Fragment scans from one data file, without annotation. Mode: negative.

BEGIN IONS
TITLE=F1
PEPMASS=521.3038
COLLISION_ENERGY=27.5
161.0249 100
293.2118 85
59.0137 58
152.9955 53
133.0295 48
145.0294 46
135.0454 42
78.9592 41
119.0499 23
227.0313 21
END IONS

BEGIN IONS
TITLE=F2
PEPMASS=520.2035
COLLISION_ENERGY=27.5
61.9883 100
59.0138 36
74.0248 3
END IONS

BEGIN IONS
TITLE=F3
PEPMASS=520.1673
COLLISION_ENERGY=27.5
61.9883 100
359.0758 4
END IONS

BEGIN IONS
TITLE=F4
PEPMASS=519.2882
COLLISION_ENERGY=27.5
519.2863 100
59.0138 45
161.0244 36
84.0044 34
200.8731 32
515.4281 32
271.7767 31
99.1341 29
145.0299 28
END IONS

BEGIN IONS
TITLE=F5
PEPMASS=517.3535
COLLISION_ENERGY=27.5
59.0138 100
152.9959 79
78.9590 36
431.2200 22
96.9697 3
171.0059 3
457.3311 3
END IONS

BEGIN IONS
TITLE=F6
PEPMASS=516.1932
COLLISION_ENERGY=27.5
61.9883 100
END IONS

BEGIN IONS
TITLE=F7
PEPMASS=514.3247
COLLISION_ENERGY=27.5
61.9883 100
END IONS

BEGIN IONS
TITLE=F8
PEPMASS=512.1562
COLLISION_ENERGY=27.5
161.0244 100
133.0296 25
61.9883 16
287.1286 7
449.1597 6
174.0319 6
150.0323 4
162.0279 4
243.1028 3
END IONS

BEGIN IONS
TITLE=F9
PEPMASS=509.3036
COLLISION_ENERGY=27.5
59.0138 100
69.9029 66
295.2281 56
509.3055 34
209.1183 33
491.2415 28
69.8988 21
161.0234 20
78.9592 17
412.8359 16
END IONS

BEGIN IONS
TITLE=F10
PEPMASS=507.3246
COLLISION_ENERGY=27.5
279.2328 100
152.9959 35
61.9884 31
78.9590 22
280.2353 7
227.0321 7
71.0390 5
245.0434 4
END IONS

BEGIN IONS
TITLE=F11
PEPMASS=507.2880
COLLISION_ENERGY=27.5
59.0138 100
161.0241 14
389.2349 6
57.0340 6
394.7207 5
236.1528 5
109.8435 5
END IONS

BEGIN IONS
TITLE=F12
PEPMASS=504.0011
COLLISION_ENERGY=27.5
61.9883 100
219.9775 54
217.0030 29
59.0138 28
361.9868 22
361.0138 9
174.9926 8
218.0066 8
360.0172 7
204.0005 7
END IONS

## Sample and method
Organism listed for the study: Perilla frutescens
Instrument: Q Exactive
Project: Reference metabolome of Perilla frutescens, several tissues, redundant spectra removed
